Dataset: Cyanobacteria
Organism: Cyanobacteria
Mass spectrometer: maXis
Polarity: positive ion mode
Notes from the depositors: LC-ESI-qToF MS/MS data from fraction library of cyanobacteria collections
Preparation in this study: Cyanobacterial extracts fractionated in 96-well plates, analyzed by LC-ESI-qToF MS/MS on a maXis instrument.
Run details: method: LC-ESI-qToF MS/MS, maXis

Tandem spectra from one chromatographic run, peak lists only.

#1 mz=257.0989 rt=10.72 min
-----
{186.8852, 85},
{195.0560, 72},
{207.1772, 72},
{222.9441, 65},
{240.2692, 70},
{257.0988, 1000}
-----

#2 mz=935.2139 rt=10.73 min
-----
{158.9648, 58},
{226.9494, 103},
{362.9260, 141},
{388.8460, 96},
{438.5067, 113},
{441.2969, 68},
{455.3084, 88},
{508.5895, 72},
{517.3931, 61},
{522.5931, 104},
{524.8144, 64},
{770.8653, 57},
{930.2291, 62},
{931.2223, 1000},
{932.2244, 827},
{933.2195, 417},
{933.5605, 80},
{935.2233, 98}
-----

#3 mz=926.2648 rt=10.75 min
-----
{223.0606, 436},
{226.9536, 504},
{266.9981, 584},
{281.0520, 577},
{297.0820, 439},
{299.0621, 302},
{341.0153, 395},
{355.0702, 762},
{356.0701, 661},
{357.0715, 411},
{359.0256, 311},
{371.1003, 460},
{372.0961, 548},
{429.0914, 472},
{446.1148, 306},
{447.1194, 323},
{922.0002, 1000},
{923.0045, 520}
-----

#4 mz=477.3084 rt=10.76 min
-----
{90.9782, 515},
{130.1217, 733},
{158.9818, 396},
{188.9941, 386},
{204.0549, 376},
{229.0504, 376},
{231.1153, 386},
{242.2785, 515},
{256.2642, 743},
{312.3369, 465},
{393.3148, 406},
{415.2461, 456},
{431.8090, 386},
{437.3395, 495},
{441.2732, 406},
{449.2313, 446},
{475.3059, 1000},
{477.3061, 752}
-----

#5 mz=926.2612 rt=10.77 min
-----
{223.0639, 278},
{226.9496, 430},
{266.9982, 394},
{281.0510, 408},
{341.0192, 397},
{355.0693, 776},
{356.0716, 242},
{362.9202, 263},
{371.1039, 1000},
{373.0974, 224},
{430.0990, 271},
{441.2903, 256},
{441.3168, 274},
{445.1193, 426},
{509.5769, 238},
{634.8809, 256},
{922.0222, 365},
{923.0038, 570}
-----

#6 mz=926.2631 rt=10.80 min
-----
{226.9499, 651},
{266.9995, 328},
{281.0526, 484},
{285.0434, 271},
{320.8605, 276},
{355.0662, 641},
{356.0659, 359},
{357.0663, 422},
{359.0241, 365},
{445.1191, 531},
{446.1151, 302},
{509.5800, 281},
{565.9506, 328},
{651.8748, 344},
{789.9864, 505},
{824.8589, 286},
{922.0096, 1000},
{923.0094, 698}
-----

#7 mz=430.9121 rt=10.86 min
-----
{101.0936, 100},
{127.1469, 67},
{149.0199, 154},
{158.9636, 217},
{162.0178, 69},
{184.8937, 73},
{226.9519, 1000},
{227.0492, 78},
{227.9557, 72},
{283.1152, 76},
{311.2886, 78},
{320.8694, 120},
{361.1878, 63},
{397.2487, 85},
{415.2510, 84},
{429.1771, 156},
{429.3223, 362},
{429.3911, 99}
-----

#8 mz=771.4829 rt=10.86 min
-----
{158.9633, 102},
{226.9526, 575},
{227.9575, 67},
{229.0418, 67},
{252.8787, 69},
{262.9335, 69},
{266.1836, 77},
{337.1373, 67},
{362.9190, 235},
{430.9135, 198},
{498.8995, 262},
{498.9637, 71},
{566.8862, 127},
{767.6018, 83},
{769.4988, 91},
{769.6013, 100},
{769.7156, 100},
{771.4855, 1000}
-----

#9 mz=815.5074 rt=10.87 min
-----
{135.0003, 79},
{146.9838, 95},
{153.0878, 88},
{184.8883, 94},
{227.9648, 119},
{231.0976, 88},
{268.8496, 79},
{348.3343, 79},
{355.2925, 86},
{524.8283, 103},
{592.8219, 97},
{610.9313, 92},
{634.8973, 85},
{635.9860, 103},
{676.7366, 97},
{729.3830, 81},
{774.8942, 94},
{815.5118, 1000}
-----

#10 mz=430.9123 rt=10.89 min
-----
{149.0231, 188},
{158.9660, 120},
{159.9698, 44},
{221.1441, 59},
{226.9506, 1000},
{259.0910, 65},
{265.9627, 84},
{287.1479, 44},
{293.1727, 44},
{362.1869, 45},
{365.2804, 44},
{388.8600, 75},
{415.3157, 50},
{428.2875, 61},
{429.1733, 103},
{429.2698, 112},
{429.2768, 86},
{429.3161, 136}
-----

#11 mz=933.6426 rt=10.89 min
-----
{97.0309, 89},
{135.0003, 95},
{226.9544, 441},
{294.9471, 95},
{320.8647, 114},
{362.9237, 229},
{412.2429, 93},
{438.5045, 171},
{439.5073, 129},
{455.3147, 182},
{503.2469, 130},
{510.5453, 99},
{511.5593, 104},
{837.3397, 110},
{864.7484, 156},
{930.2193, 129},
{931.2166, 359},
{933.6534, 1000}
-----

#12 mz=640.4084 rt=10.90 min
-----
{106.0700, 185},
{133.9824, 181},
{227.1210, 157},
{234.1786, 178},
{243.9390, 157},
{272.1654, 181},
{283.2653, 359},
{301.1833, 164},
{351.1405, 237},
{375.1973, 178},
{420.4052, 160},
{437.1587, 185},
{569.3068, 359},
{595.9319, 199},
{599.2890, 209},
{614.3646, 171},
{638.3918, 488},
{640.4108, 1000}
-----

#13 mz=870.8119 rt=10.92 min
-----
{158.9659, 294},
{226.9519, 348},
{287.9629, 125},
{301.1730, 119},
{430.9184, 199},
{438.5039, 1000},
{439.5046, 369},
{441.2996, 665},
{442.3059, 143},
{455.3128, 423},
{456.3145, 156},
{457.3301, 143},
{498.9073, 261},
{560.2576, 114},
{566.8917, 279},
{634.8700, 121},
{659.5289, 117},
{770.8496, 140}
-----

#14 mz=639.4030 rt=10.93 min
-----
{138.0653, 52},
{160.9657, 54},
{226.9501, 61},
{333.9437, 51},
{401.9472, 51},
{428.7466, 63},
{430.9371, 52},
{432.9686, 63},
{475.1676, 53},
{498.5636, 48},
{527.9315, 55},
{569.3075, 120},
{575.3954, 52},
{635.4513, 66},
{637.3976, 78},
{637.5077, 52},
{637.5780, 54},
{639.4050, 1000}
-----

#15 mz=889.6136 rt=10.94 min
-----
{158.9635, 132},
{197.9774, 68},
{209.0321, 70},
{216.0682, 71},
{226.9515, 207},
{227.2025, 134},
{271.2207, 77},
{315.1507, 99},
{362.9282, 64},
{430.9170, 99},
{455.3141, 464},
{456.3268, 239},
{468.9279, 63},
{520.2814, 73},
{702.8608, 106},
{886.5398, 82},
{887.5666, 71},
{889.6207, 1000}
-----

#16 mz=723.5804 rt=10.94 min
-----
{132.9891, 148},
{134.0907, 148},
{145.0982, 148},
{158.9655, 396},
{158.9896, 234},
{226.9488, 407},
{245.2932, 228},
{261.2229, 148},
{271.8898, 210},
{294.9381, 159},
{316.1832, 176},
{456.8402, 166},
{519.8412, 152},
{524.8230, 362},
{548.4817, 155},
{719.8170, 338},
{721.4578, 231},
{723.5861, 1000}
-----

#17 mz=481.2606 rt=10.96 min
-----
{158.9695, 74},
{199.1500, 62},
{232.1335, 62},
{284.3003, 88},
{296.3398, 71},
{329.1673, 62},
{337.1664, 66},
{399.1311, 62},
{411.2186, 62},
{413.2660, 68},
{421.2568, 69},
{441.3001, 278},
{442.2973, 62},
{474.6514, 63},
{474.7945, 80},
{475.8055, 80},
{478.4919, 62},
{481.2619, 1000}
-----

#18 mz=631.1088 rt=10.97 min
-----
{121.1006, 93},
{129.9835, 88},
{149.0954, 86},
{152.1191, 95},
{158.9631, 302},
{226.9519, 793},
{291.2297, 90},
{322.2066, 86},
{362.9250, 330},
{362.9742, 90},
{364.0415, 92},
{429.9507, 90},
{430.9143, 354},
{494.7097, 95},
{498.9081, 120},
{627.3781, 95},
{629.3575, 198},
{631.1108, 1000}
-----

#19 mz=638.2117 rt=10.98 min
-----
{158.9652, 251},
{177.1103, 202},
{226.9483, 832},
{272.2016, 243},
{294.8649, 180},
{349.1630, 169},
{362.9218, 472},
{430.9084, 405},
{569.3162, 348},
{569.4608, 288},
{570.4507, 435},
{635.1101, 202},
{635.3536, 225},
{635.4744, 176},
{635.5324, 693},
{636.0939, 341},
{636.5435, 614},
{638.2173, 1000}
-----

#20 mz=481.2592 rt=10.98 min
-----
{169.0955, 107},
{172.1710, 70},
{213.0189, 61},
{226.2401, 61},
{228.2292, 66},
{256.2573, 110},
{258.9629, 66},
{271.0765, 66},
{287.1446, 72},
{333.2166, 64},
{345.1285, 64},
{407.0828, 85},
{411.2697, 78},
{441.2955, 267},
{442.3017, 159},
{478.2884, 116},
{479.1193, 89},
{481.2620, 1000}
-----

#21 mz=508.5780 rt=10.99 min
-----
{126.0697, 80},
{191.1099, 81},
{226.9459, 173},
{252.8786, 76},
{274.2808, 89},
{294.3218, 83},
{301.1721, 80},
{306.8954, 75},
{308.8895, 75},
{343.6807, 78},
{390.8759, 87},
{441.2994, 165},
{442.2950, 94},
{443.1531, 76},
{465.1342, 80},
{469.3213, 111},
{506.5795, 92},
{508.5805, 1000}
-----

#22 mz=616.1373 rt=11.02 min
-----
{147.0655, 331},
{221.0813, 242},
{267.0009, 215},
{267.9977, 215},
{282.0536, 219},
{283.0486, 204},
{328.9664, 248},
{355.0689, 200},
{356.0706, 265},
{357.0696, 963},
{358.0679, 648},
{404.9825, 210},
{612.1771, 250},
{613.1844, 1000},
{613.3426, 792},
{614.1804, 755},
{614.3415, 358},
{616.1390, 850}
-----

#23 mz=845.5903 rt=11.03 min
-----
{197.0376, 27},
{203.0047, 33},
{226.9482, 81},
{228.2070, 36},
{265.9654, 37},
{294.9363, 52},
{301.1411, 24},
{365.0675, 26},
{427.2766, 23},
{438.8941, 29},
{438.9817, 27},
{456.8317, 25},
{517.2682, 31},
{573.4826, 23},
{597.3127, 28},
{604.3015, 29},
{841.6545, 34},
{845.5959, 1000}
-----

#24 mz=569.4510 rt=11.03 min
-----
{158.9614, 358},
{226.9512, 621},
{254.2446, 247},
{265.9596, 263},
{300.9727, 316},
{362.9250, 994},
{363.9333, 379},
{430.9124, 468},
{437.1738, 263},
{500.2581, 268},
{502.9683, 268},
{512.5881, 289},
{527.3576, 289},
{534.1183, 253},
{566.6287, 532},
{567.2863, 332},
{567.3389, 300},
{569.4536, 1000}
-----

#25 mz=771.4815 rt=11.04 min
-----
{158.9648, 151},
{165.0158, 86},
{226.9527, 569},
{294.9880, 83},
{326.9108, 81},
{351.1704, 83},
{362.9258, 379},
{430.9182, 205},
{434.2906, 97},
{498.9035, 284},
{554.7453, 90},
{566.8909, 198},
{569.3246, 81},
{592.8412, 90},
{634.8740, 268},
{701.3964, 83},
{702.8635, 118},
{771.4876, 1000}
-----

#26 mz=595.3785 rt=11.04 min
-----
{217.1139, 67},
{221.0895, 97},
{226.9550, 146},
{266.9946, 66},
{283.2626, 96},
{355.0710, 77},
{357.0653, 146},
{362.9324, 118},
{388.8483, 73},
{430.9115, 65},
{492.5409, 64},
{525.2823, 89},
{526.2682, 77},
{554.4488, 84},
{556.4544, 62},
{593.4948, 65},
{593.6362, 115},
{595.3809, 1000}
-----

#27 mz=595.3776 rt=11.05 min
-----
{186.0943, 78},
{226.9493, 116},
{254.2761, 72},
{256.2698, 74},
{282.2550, 72},
{325.0599, 81},
{355.0721, 284},
{356.0705, 88},
{362.9338, 201},
{497.2762, 146},
{525.2930, 204},
{526.1490, 75},
{526.2993, 93},
{553.4559, 71},
{555.4441, 76},
{578.3011, 69},
{593.3956, 93},
{595.3817, 1000}
-----

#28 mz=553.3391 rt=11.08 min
-----
{107.9661, 35},
{226.9562, 43},
{265.9526, 35},
{352.8959, 56},
{417.9231, 35},
{441.2122, 98},
{471.2101, 35},
{481.2511, 56},
{497.2785, 1000},
{498.2798, 452},
{499.2906, 66},
{502.8558, 41},
{527.4869, 36},
{538.3343, 39},
{550.6340, 52},
{551.3538, 456},
{551.6287, 36},
{551.8359, 61}
-----

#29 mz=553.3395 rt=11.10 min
-----
{122.1036, 46},
{187.8524, 39},
{199.0933, 36},
{255.9100, 46},
{282.3138, 60},
{352.8057, 45},
{391.1709, 41},
{441.2161, 47},
{442.2209, 94},
{497.2789, 1000},
{497.8579, 37},
{498.2813, 247},
{499.2857, 102},
{500.2784, 36},
{550.6224, 90},
{551.3542, 573},
{551.4498, 36},
{551.8339, 93}
-----

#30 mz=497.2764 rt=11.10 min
-----
{144.0786, 96},
{158.9632, 246},
{173.0835, 92},
{207.8739, 88},
{226.9518, 1000},
{227.9556, 96},
{248.9378, 98},
{362.9280, 195},
{455.3096, 268},
{458.9523, 90},
{463.2902, 118},
{478.3221, 105},
{494.5662, 430},
{495.3061, 98},
{495.3998, 98},
{495.5310, 251},
{495.5719, 206},
{497.2718, 120}
-----

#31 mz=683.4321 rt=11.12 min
-----
{123.1173, 99},
{199.0962, 99},
{204.0609, 121},
{207.0341, 108},
{228.9604, 99},
{262.0950, 95},
{345.9090, 103},
{362.9245, 97},
{425.3492, 101},
{460.9543, 116},
{508.9490, 125},
{522.5808, 149},
{598.3246, 101},
{613.3376, 185},
{615.1442, 127},
{638.8448, 106},
{681.4015, 116},
{683.4348, 1000}
-----

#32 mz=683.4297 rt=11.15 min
-----
{122.0970, 57},
{155.0765, 73},
{158.9586, 67},
{226.9515, 84},
{254.8764, 58},
{315.1753, 57},
{362.9320, 58},
{375.2912, 58},
{388.8639, 58},
{401.3129, 57},
{430.9147, 87},
{471.2882, 66},
{518.9338, 66},
{535.2779, 59},
{614.3448, 91},
{673.9124, 58},
{677.1816, 71},
{683.4359, 1000}
-----

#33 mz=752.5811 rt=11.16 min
-----
{151.8418, 185},
{158.9606, 173},
{226.9471, 374},
{227.2013, 1000},
{228.2049, 402},
{298.9699, 205},
{309.1133, 185},
{441.3031, 193},
{467.1409, 181},
{486.2859, 189},
{683.4288, 193},
{709.4238, 209},
{727.3255, 173},
{748.4941, 272},
{748.8627, 276},
{750.3707, 205},
{750.5018, 256},
{752.5895, 807}
-----

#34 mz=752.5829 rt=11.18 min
-----
{158.9695, 321},
{159.9648, 287},
{209.0494, 298},
{226.9505, 1000},
{227.2006, 674},
{234.9926, 271},
{242.9299, 271},
{243.9380, 503},
{255.2293, 271},
{294.9347, 287},
{337.0897, 298},
{362.9273, 276},
{430.9169, 276},
{442.3951, 298},
{681.3471, 309},
{683.4304, 282},
{749.7822, 520},
{752.5900, 481}
-----

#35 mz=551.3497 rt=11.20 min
-----
{130.1627, 98},
{150.1396, 108},
{209.0261, 93},
{216.9260, 87},
{268.3111, 87},
{270.3132, 118},
{462.4977, 93},
{481.2531, 175},
{482.2605, 106},
{498.3453, 93},
{519.3279, 89},
{548.2526, 94},
{548.5554, 91},
{548.5865, 106},
{549.3524, 115},
{549.4650, 91},
{549.5772, 141},
{551.3536, 1000}
-----

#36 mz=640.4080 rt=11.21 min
-----
{183.1009, 251},
{196.1332, 265},
{200.9482, 260},
{218.0766, 220},
{234.1175, 229},
{265.9610, 215},
{283.2522, 265},
{284.2848, 265},
{355.2133, 215},
{370.9007, 229},
{419.2711, 211},
{553.2888, 399},
{569.3145, 489},
{637.3531, 247},
{637.4026, 305},
{638.0748, 229},
{638.2164, 336},
{640.4102, 1000}
-----

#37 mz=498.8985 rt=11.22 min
-----
{121.0655, 84},
{133.0897, 82},
{158.9639, 368},
{212.0439, 77},
{226.9532, 1000},
{261.1581, 84},
{265.9630, 77},
{283.1920, 84},
{294.9413, 87},
{361.1837, 77},
{362.9265, 371},
{430.9449, 89},
{455.3088, 182},
{456.3107, 145},
{495.5678, 120},
{496.2372, 89},
{497.2314, 87},
{497.2683, 84}
-----

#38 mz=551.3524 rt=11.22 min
-----
{121.0655, 64},
{129.9857, 74},
{158.9719, 88},
{184.8908, 81},
{197.9737, 60},
{256.2730, 62},
{412.9137, 62},
{441.2096, 78},
{464.5170, 92},
{466.2463, 75},
{481.2630, 200},
{482.2685, 63},
{492.5518, 81},
{497.2732, 62},
{543.1248, 68},
{548.4298, 60},
{548.6117, 70},
{551.3530, 1000}
-----

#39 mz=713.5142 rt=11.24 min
-----
{158.9662, 14},
{185.1186, 9},
{226.9486, 19},
{253.0974, 10},
{265.9692, 12},
{273.2701, 9},
{362.9217, 11},
{456.8492, 9},
{507.1408, 9},
{513.3342, 16},
{642.4324, 11},
{642.9218, 10},
{674.3558, 11},
{709.5811, 14},
{710.6043, 9},
{711.4268, 48},
{711.8389, 10},
{713.5196, 1000}
-----

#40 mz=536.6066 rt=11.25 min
-----
{112.0493, 63},
{133.1109, 75},
{215.0516, 67},
{226.9521, 126},
{254.2830, 70},
{266.9703, 67},
{270.3116, 158},
{337.1449, 71},
{435.2497, 71},
{453.7857, 122},
{458.9445, 118},
{469.9374, 64},
{492.5467, 89},
{534.3073, 141},
{534.3719, 96},
{534.4568, 69},
{534.6278, 81},
{536.6143, 1000}
-----

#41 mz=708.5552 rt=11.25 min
-----
{135.1161, 486},
{197.9748, 393},
{216.1328, 448},
{226.9479, 738},
{255.2340, 439},
{306.8958, 421},
{491.2278, 495},
{495.2669, 514},
{496.2629, 523},
{504.1300, 477},
{575.1717, 495},
{636.4334, 421},
{640.4124, 486},
{649.3467, 421},
{663.1430, 570},
{663.4566, 1000},
{706.4830, 467},
{706.7874, 411}
-----

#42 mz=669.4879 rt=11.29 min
-----
{123.1198, 27},
{158.9667, 100},
{226.9528, 211},
{227.9621, 29},
{232.9137, 25},
{294.9487, 27},
{362.9304, 62},
{424.4311, 29},
{430.9127, 93},
{445.3730, 28},
{462.8785, 27},
{469.9192, 26},
{529.8501, 26},
{570.3517, 28},
{601.1772, 27},
{666.5834, 48},
{667.4047, 104},
{669.4936, 1000}
-----

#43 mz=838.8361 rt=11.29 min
-----
{226.9516, 1000},
{265.9588, 117},
{294.9392, 117},
{362.9285, 155},
{375.9284, 90},
{379.9174, 93},
{401.9319, 135},
{430.9164, 245},
{498.9133, 160},
{499.9385, 90},
{523.6607, 97},
{566.8900, 228},
{634.8828, 150},
{702.8685, 209},
{771.4795, 119},
{835.4653, 112},
{835.5626, 90},
{836.4316, 100}
-----

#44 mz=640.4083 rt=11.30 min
-----
{122.0970, 108},
{142.0579, 103},
{163.0076, 136},
{216.0978, 110},
{221.1534, 124},
{226.9496, 309},
{245.0599, 117},
{303.1420, 112},
{306.9064, 124},
{347.1341, 115},
{401.9399, 112},
{505.9269, 105},
{567.3138, 119},
{600.4454, 131},
{605.3860, 124},
{622.6664, 112},
{638.6957, 129},
{640.4099, 1000}
-----

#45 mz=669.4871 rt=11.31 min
-----
{118.9270, 14},
{158.9650, 47},
{197.9737, 14},
{200.9515, 16},
{221.9413, 14},
{226.9527, 106},
{227.9590, 14},
{268.2857, 13},
{311.2979, 20},
{351.1485, 15},
{362.9270, 25},
{430.9128, 67},
{463.2054, 13},
{498.8990, 15},
{614.6270, 14},
{656.4512, 14},
{667.3978, 111},
{669.4910, 1000}
-----

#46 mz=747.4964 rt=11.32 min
-----
{129.8544, 105},
{200.9507, 164},
{208.1413, 95},
{226.9481, 228},
{243.9581, 99},
{311.2766, 105},
{342.0633, 95},
{345.0144, 148},
{346.8912, 108},
{495.2991, 146},
{496.3025, 144},
{743.4314, 129},
{744.8041, 122},
{744.8411, 176},
{744.9679, 97},
{745.4758, 159},
{745.8372, 142},
{747.5051, 1000}
-----

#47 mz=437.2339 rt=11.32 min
-----
{137.0338, 60},
{184.8858, 87},
{214.2556, 47},
{233.0686, 44},
{253.8896, 48},
{298.3547, 47},
{301.1732, 56},
{306.7564, 52},
{332.1861, 55},
{345.2248, 60},
{371.1508, 47},
{371.3656, 46},
{388.8605, 52},
{434.2165, 72},
{434.2497, 59},
{435.2143, 64},
{435.4366, 64},
{437.2358, 1000}
-----

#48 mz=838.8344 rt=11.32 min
-----
{129.9882, 206},
{158.9636, 253},
{226.9503, 1000},
{227.9546, 139},
{273.2208, 121},
{320.8616, 108},
{336.9550, 117},
{362.9244, 223},
{430.9116, 357},
{498.8907, 160},
{523.6332, 128},
{538.6407, 117},
{566.8865, 312},
{623.4362, 106},
{634.8777, 206},
{702.8630, 119},
{771.4849, 162},
{772.4803, 271}
-----

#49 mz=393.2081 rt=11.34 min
-----
{158.9570, 35},
{226.9521, 111},
{257.0412, 39},
{292.3005, 39},
{296.2335, 40},
{333.2711, 39},
{349.2783, 41},
{354.1904, 37},
{362.1983, 64},
{389.9636, 39},
{391.1833, 53},
{391.2836, 68},
{393.2097, 1000}
-----

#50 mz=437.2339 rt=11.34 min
-----
{165.0209, 47},
{173.0155, 51},
{184.8889, 52},
{242.2896, 104},
{243.2371, 50},
{266.9569, 43},
{267.9594, 48},
{300.9899, 53},
{301.1688, 50},
{320.8718, 56},
{327.7173, 54},
{348.3639, 50},
{377.2138, 54},
{434.1288, 45},
{434.2912, 99},
{435.2200, 130},
{435.2846, 47},
{437.2385, 1000}
-----

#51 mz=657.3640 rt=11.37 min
-----
{133.0899, 119},
{135.0649, 97},
{184.8908, 100},
{226.9495, 173},
{249.9111, 104},
{283.2589, 102},
{293.8914, 97},
{311.2934, 197},
{540.2203, 100},
{584.5446, 132},
{592.8115, 108},
{653.4216, 219},
{654.4182, 175},
{654.6916, 125},
{655.3636, 130},
{655.3966, 193},
{655.4608, 130},
{657.3694, 1000}
-----

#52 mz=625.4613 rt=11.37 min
-----
{226.9517, 63},
{271.1680, 43},
{284.2949, 38},
{293.1720, 38},
{323.9448, 40},
{345.1762, 37},
{355.1196, 36},
{362.9407, 44},
{419.9765, 36},
{425.2804, 50},
{488.8850, 61},
{510.5483, 37},
{567.4070, 48},
{589.3422, 40},
{622.6811, 47},
{623.3796, 142},
{623.5323, 57},
{625.4633, 1000}
-----

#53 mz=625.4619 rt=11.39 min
-----
{54.9697, 26},
{111.1177, 29},
{226.9568, 33},
{230.9308, 29},
{237.1481, 28},
{238.7260, 26},
{254.2855, 28},
{255.2930, 29},
{270.9844, 26},
{282.3417, 30},
{420.7965, 28},
{422.9099, 29},
{500.2351, 27},
{542.2418, 40},
{594.3047, 29},
{622.4117, 33},
{623.3763, 93},
{625.4650, 1000}
-----

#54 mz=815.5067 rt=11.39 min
-----
{132.9797, 55},
{150.1273, 55},
{197.9687, 70},
{216.9259, 54},
{226.9534, 129},
{232.0876, 55},
{243.9418, 62},
{258.1433, 71},
{275.1050, 65},
{325.0561, 59},
{362.9330, 57},
{430.9104, 100},
{452.5236, 92},
{546.5342, 54},
{677.7921, 102},
{697.4670, 56},
{760.5280, 56},
{815.5122, 1000}
-----

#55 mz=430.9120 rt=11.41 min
-----
{158.9631, 129},
{159.9619, 54},
{165.0895, 54},
{173.1172, 62},
{177.1098, 57},
{182.8960, 49},
{201.1228, 52},
{226.9503, 1000},
{261.1286, 51},
{262.1395, 51},
{273.3382, 65},
{293.1783, 60},
{294.9331, 95},
{362.9330, 55},
{415.2549, 126},
{429.1765, 67},
{429.2781, 152},
{429.3163, 218}
-----

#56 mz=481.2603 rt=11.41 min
-----
{129.9877, 56},
{175.9622, 66},
{188.1058, 77},
{255.2827, 58},
{257.2708, 51},
{273.1013, 60},
{276.8041, 60},
{313.0898, 70},
{314.0167, 52},
{364.8878, 53},
{366.9246, 55},
{413.2568, 79},
{441.2920, 223},
{442.2893, 53},
{450.2523, 58},
{479.2438, 63},
{479.4753, 56},
{481.2601, 1000}
-----

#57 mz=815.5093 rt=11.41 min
-----
{164.9182, 90},
{226.9505, 349},
{265.9635, 130},
{312.2910, 77},
{320.8532, 79},
{337.1985, 75},
{379.9101, 92},
{395.2004, 84},
{431.9161, 83},
{512.8661, 79},
{515.8904, 79},
{542.9429, 77},
{583.3605, 92},
{685.4034, 77},
{782.9740, 77},
{812.5467, 84},
{813.6495, 83},
{815.5105, 1000}
-----

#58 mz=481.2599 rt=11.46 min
-----
{141.1575, 56},
{149.0272, 57},
{178.9903, 54},
{191.1097, 56},
{193.0460, 65},
{217.0990, 88},
{226.2549, 55},
{226.9497, 56},
{252.8784, 59},
{254.2808, 65},
{258.2841, 79},
{286.3152, 77},
{307.1322, 70},
{411.2289, 61},
{441.2991, 152},
{442.3047, 70},
{479.2500, 75},
{481.2616, 1000}
-----

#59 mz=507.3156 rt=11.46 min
-----
{199.0960, 350},
{250.2489, 713},
{258.2809, 275},
{268.2557, 269},
{282.3151, 269},
{284.3062, 300},
{333.1436, 300},
{371.1691, 281},
{421.2132, 544},
{424.4422, 275},
{437.2310, 1000},
{441.3030, 531},
{469.3290, 525},
{474.4731, 337},
{504.5196, 544},
{504.8128, 269},
{505.1885, 619},
{505.3344, 381}
-----

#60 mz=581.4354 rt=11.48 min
-----
{142.9388, 66},
{151.1484, 72},
{158.9743, 79},
{243.9605, 78},
{252.8846, 78},
{281.3160, 67},
{283.3302, 72},
{311.9221, 68},
{427.2718, 65},
{442.2919, 70},
{449.2399, 63},
{484.2314, 72},
{492.5660, 67},
{493.4124, 67},
{541.6968, 68},
{579.3457, 177},
{579.6341, 81},
{581.4402, 1000}
-----

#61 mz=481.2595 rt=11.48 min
-----
{175.9571, 48},
{189.0133, 55},
{239.2645, 55},
{255.2798, 51},
{256.3019, 46},
{284.2981, 48},
{413.2573, 74},
{434.3480, 51},
{441.2440, 58},
{441.2950, 188},
{443.3117, 57},
{461.3170, 54},
{465.3869, 50},
{470.3720, 53},
{478.1389, 57},
{478.3696, 55},
{479.3974, 54},
{481.2601, 1000}
-----

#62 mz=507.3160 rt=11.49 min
-----
{113.0604, 435},
{155.0678, 374},
{256.2620, 428},
{304.9769, 389},
{305.1611, 428},
{315.1855, 519},
{343.2044, 366},
{437.1533, 366},
{437.2324, 962},
{441.2984, 504},
{442.3275, 389},
{459.2802, 466},
{464.5629, 428},
{502.1555, 382},
{504.5110, 542},
{505.1883, 382},
{505.3134, 634},
{505.5093, 1000}
-----

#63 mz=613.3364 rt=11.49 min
-----
{108.0778, 103},
{158.9656, 187},
{226.9538, 117},
{255.2342, 179},
{269.9897, 109},
{282.3150, 147},
{283.3258, 99},
{345.1502, 103},
{355.0819, 95},
{357.0686, 99},
{362.9340, 107},
{367.2759, 101},
{566.5775, 93},
{610.1838, 93},
{610.3728, 167},
{611.1824, 97},
{611.3221, 103},
{613.3413, 1000}
-----

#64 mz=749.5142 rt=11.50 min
-----
{129.0549, 38},
{159.0700, 41},
{226.9519, 93},
{232.0911, 37},
{237.2199, 70},
{243.0836, 52},
{311.2587, 70},
{312.2694, 41},
{362.9248, 54},
{473.3144, 46},
{495.2910, 355},
{496.2966, 133},
{497.2839, 41},
{614.9965, 37},
{683.4478, 44},
{746.8453, 166},
{747.8536, 181},
{749.5174, 1000}
-----

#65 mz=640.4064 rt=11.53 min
-----
{122.1014, 173},
{136.1149, 154},
{155.1088, 170},
{199.0907, 136},
{265.9648, 293},
{308.8860, 142},
{416.9723, 148},
{420.2584, 151},
{437.1447, 269},
{492.5558, 142},
{521.5942, 142},
{553.2977, 241},
{569.3187, 265},
{570.3010, 179},
{573.3396, 179},
{609.0878, 198},
{638.6831, 198},
{640.4084, 1000}
-----

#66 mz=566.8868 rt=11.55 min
-----
{156.0918, 107},
{158.9618, 309},
{226.9523, 1000},
{228.9483, 141},
{265.9633, 247},
{282.3204, 129},
{294.9442, 221},
{340.0558, 96},
{362.9260, 612},
{430.9134, 923},
{431.9199, 111},
{522.5591, 285},
{523.5710, 131},
{563.3973, 143},
{564.3181, 139},
{564.6056, 107},
{565.3235, 139},
{565.3687, 200}
-----

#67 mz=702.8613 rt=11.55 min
-----
{90.9821, 86},
{158.9632, 245},
{159.9672, 85},
{195.0645, 92},
{197.9772, 90},
{226.9536, 880},
{227.9624, 86},
{362.9268, 334},
{430.9163, 1000},
{431.9173, 148},
{498.9068, 252},
{566.8891, 194},
{605.9234, 86},
{634.8803, 134},
{691.1222, 90},
{699.4417, 120},
{699.4957, 113},
{700.9146, 93}
-----

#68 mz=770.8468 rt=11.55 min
-----
{158.9659, 91},
{226.9509, 1000},
{265.9639, 150},
{292.9677, 68},
{320.8610, 68},
{362.9223, 499},
{420.9194, 82},
{430.9130, 136},
{487.3352, 69},
{498.9025, 228},
{499.8944, 72},
{549.0035, 68},
{561.3600, 71},
{566.8861, 105},
{618.8270, 93},
{634.8758, 112},
{702.8619, 119},
{767.4930, 72}
-----

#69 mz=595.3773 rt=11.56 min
-----
{185.8871, 76},
{243.1221, 85},
{283.3155, 68},
{294.9415, 76},
{320.8730, 87},
{362.9174, 104},
{387.2363, 72},
{456.8441, 68},
{492.5476, 97},
{525.2853, 212},
{525.3156, 139},
{526.2796, 137},
{528.3198, 74},
{553.4442, 139},
{555.4460, 175},
{592.8553, 68},
{593.3582, 71},
{595.3824, 1000}
-----

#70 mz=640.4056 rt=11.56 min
-----
{122.0981, 131},
{126.0607, 128},
{129.9880, 246},
{137.1151, 136},
{213.1089, 128},
{226.9549, 230},
{243.9389, 131},
{265.9572, 131},
{283.2557, 139},
{284.2615, 136},
{301.1776, 131},
{303.1517, 139},
{339.1719, 139},
{373.2773, 134},
{569.3142, 262},
{570.3123, 195},
{637.4033, 163},
{640.4086, 1000}
-----

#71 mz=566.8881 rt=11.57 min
-----
{80.1032, 93},
{158.9640, 437},
{226.9521, 1000},
{254.2795, 119},
{265.9596, 127},
{294.9442, 300},
{358.9634, 102},
{362.9267, 955},
{363.9330, 141},
{399.2639, 136},
{430.9137, 552},
{432.9266, 104},
{510.5550, 164},
{522.5638, 370},
{523.5551, 109},
{529.3226, 109},
{564.4911, 115},
{565.3624, 175}
-----

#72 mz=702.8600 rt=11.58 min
-----
{129.9881, 112},
{158.9647, 412},
{192.9937, 103},
{226.9526, 678},
{227.9538, 122},
{265.9616, 193},
{270.9684, 101},
{294.9421, 174},
{362.9302, 354},
{363.9400, 109},
{427.8693, 101},
{430.9131, 1000},
{459.2426, 109},
{498.9042, 191},
{566.8867, 227},
{637.4424, 109},
{639.4199, 105},
{699.5564, 150}
-----

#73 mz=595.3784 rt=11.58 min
-----
{173.0863, 58},
{226.9509, 152},
{253.0746, 57},
{256.9588, 55},
{258.8893, 54},
{284.3255, 74},
{296.3398, 64},
{362.9311, 98},
{372.1211, 59},
{379.1956, 62},
{457.2743, 105},
{507.5898, 92},
{511.1922, 59},
{525.2878, 184},
{526.2964, 67},
{555.4472, 64},
{593.4102, 85},
{595.3802, 1000}
-----

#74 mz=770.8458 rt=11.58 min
-----
{150.1447, 81},
{158.9651, 116},
{159.9749, 90},
{226.9517, 1000},
{227.9527, 171},
{265.9539, 183},
{362.9294, 374},
{363.9368, 73},
{430.9121, 163},
{498.8950, 123},
{507.1370, 73},
{568.8979, 71},
{612.7380, 93},
{634.8812, 324},
{673.8920, 73},
{702.8726, 138},
{768.4920, 82},
{768.6561, 82}
-----
